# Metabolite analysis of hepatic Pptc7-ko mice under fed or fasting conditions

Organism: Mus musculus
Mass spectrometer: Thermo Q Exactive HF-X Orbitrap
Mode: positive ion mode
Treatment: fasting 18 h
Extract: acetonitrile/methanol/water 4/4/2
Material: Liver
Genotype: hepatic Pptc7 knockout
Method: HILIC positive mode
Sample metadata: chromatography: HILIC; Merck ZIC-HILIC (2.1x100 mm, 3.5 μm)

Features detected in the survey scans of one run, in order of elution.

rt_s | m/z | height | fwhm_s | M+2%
40 | 445.7493 | 5.6e5 | 7 | -
40 | 480.2441 | 4.4e5 | 3 | -
40 | 449.3475 | 4.1e5 | 5 | -
40 | 284.2940 | 3.6e5 | 8 | -
40 | 218.9427 | 3.2e5 | 12 | -
40 | 122.3619 | 3.0e5 | 13 | -
41 | 421.3164 | 2.2e6 | 8 | -
41 | 446.2525 | 2.1e6 | 8 | -
41 | 125.0617 | 1.1e6 | 9 | -
41 | 120.9662 | 9.8e5 | 15 | -
41 | 199.9904 | 9.1e5 | 6 | -
41 | 782.5671 | 7.4e5 | 8 | -
41 | 158.9638 | 6.9e5 | 6 | -
41 | 376.1973 | 6.3e5 | 2 | -
41 | 589.3272 | 4.8e5 | 7 | -
41 | 435.3152 | 4.2e5 | 4 | -
41 | 194.0089 | 4.1e5 | 11 | -
41 | 467.7627 | 3.9e5 | 5 | -
41 | 488.2998 | 3.6e5 | 3 | -
41 | 609.3473 | 3.5e5 | 5 | -
41 | 531.3258 | 3.0e5 | 5 | -
41 | 319.9627 | 2.9e5 | 3 | -
41 | 408.3050 | 2.8e5 | 9 | -
42 | 79.9902 | 1.7e6 | 5 | -
42 | 174.9377 | 4.7e5 | 4 | -
42 | 654.3262 | 3.5e5 | 6 | -
42 | 190.9117 | 3.0e5 | 3 | -
42 | 114.0663 | 1.7e6 | 7 | -
42 | 237.1228 | 6.9e5 | 4 | -
42 | 123.0803 | 6.1e5 | 10 | -
42 | 638.3456 | 5.8e5 | 8 | -
42 | 421.1959 | 3.9e5 | 8 | -
42 | 120.0807 | 3.6e5 | 7 | -
43 | 708.5102 | 9.5e5 | 8 | -
43 | 712.3000 | 1.2e6 | 9 | -
44 | 122.7218 | 8.0e5 | 4 | -
44 | 636.3298 | 2.8e5 | 8 | -
44 | 599.3889 | 1.1e6 | 4 | -
44 | 407.3008 | 7.3e5 | 11 | -
44 | 960.5406 | 4.3e5 | 11 | -
45 | 86.0968 | 1.4e6 | 8 | -
45 | 299.1000 | 1.2e6 | 13 | -
45 | 550.2651 | 3.2e5 | 15 | -
45 | 261.0939 | 3.0e5 | 7 | -
45 | 695.4974 | 2.9e5 | 9 | -
46 | 259.2010 | 7.7e5 | 3 | -
46 | 528.2695 | 3.8e5 | 8 | -
46 | 447.3075 | 2.9e5 | 3 | -
47 | 79.0217 | 1.6e6 | 5 | -
47 | 132.1018 | 1.5e6 | 5 | -
47 | 294.0221 | 1.1e6 | 4 | -
47 | 272.0403 | 9.9e5 | 4 | -
47 | 722.5083 | 5.7e5 | 18 | -
47 | 172.1328 | 2.9e5 | 9 | -
48 | 219.1125 | 1.1e6 | 3 | -
48 | 202.0857 | 6.0e5 | 3 | -
48 | 223.1048 | 2.9e5 | 11 | -
48 | 72.0813 | 2.9e5 | 8 | -
49 | 247.1146 | 8.9e5 | 7 | -
49 | 726.4600 | 6.9e5 | 11 | -
49 | 841.4961 | 3.1e5 | 2 | -
49 | 163.0862 | 3.1e5 | 4 | -
49 | 620.4370 | 8.8e5 | 5 | -
49 | 907.6296 | 4.7e5 | 4 | -
49 | 460.3773 | 4.4e5 | 4 | -
50 | 122.7218 | 1.2e6 | 5 | -
50 | 659.3889 | 9.6e5 | 4 | -
50 | 79.0216 | 2.3e6 | 4 | -
50 | 272.0919 | 8.7e5 | 5 | -
50 | 136.0754 | 5.5e5 | 4 | -
50 | 122.9834 | 4.7e5 | 6 | -
51 | 233.0781 | 8.2e5 | 5 | -
51 | 212.1487 | 7.5e5 | 4 | -
51 | 250.1099 | 5.6e5 | 4 | -
51 | 254.1720 | 4.7e5 | 5 | -
51 | 339.2884 | 4.4e5 | 7 | -
51 | 179.0698 | 3.5e5 | 5 | -
51 | 214.1795 | 3.2e5 | 4 | -
52 | 248.0380 | 8.0e5 | 4 | -
52 | 337.2727 | 6.7e5 | 5 | -
52 | 446.3618 | 5.4e5 | 3 | -
52 | 226.0561 | 4.9e5 | 3 | -
52 | 610.2994 | 4.7e5 | 5 | -
52 | 89.0601 | 3.1e5 | 7 | -
52 | 447.3652 | 2.8e5 | 2 | -
52 | 79.0216 | 2.3e6 | 2 | -
52 | 138.0910 | 1.3e6 | 6 | -
52 | 721.5051 | 1.2e6 | 17 | -
52 | 125.0706 | 9.9e5 | 8 | -
52 | 694.4941 | 5.2e5 | 7 | -
52 | 200.0888 | 3.1e5 | 10 | -
52 | 137.0594 | 3.0e5 | 5 | -
53 | 119.0604 | 1.9e6 | 7 | -
53 | 96.0447 | 5.1e5 | 17 | -
53 | 397.2190 | 4.8e5 | 3 | -
53 | 168.1227 | 4.3e5 | 3 | -
53 | 231.1699 | 4.0e5 | 3 | -
53 | 122.3619 | 3.7e5 | 3 | -
53 | 177.1118 | 3.2e5 | 7 | -
53 | 80.0499 | 2.3e6 | 16 | -
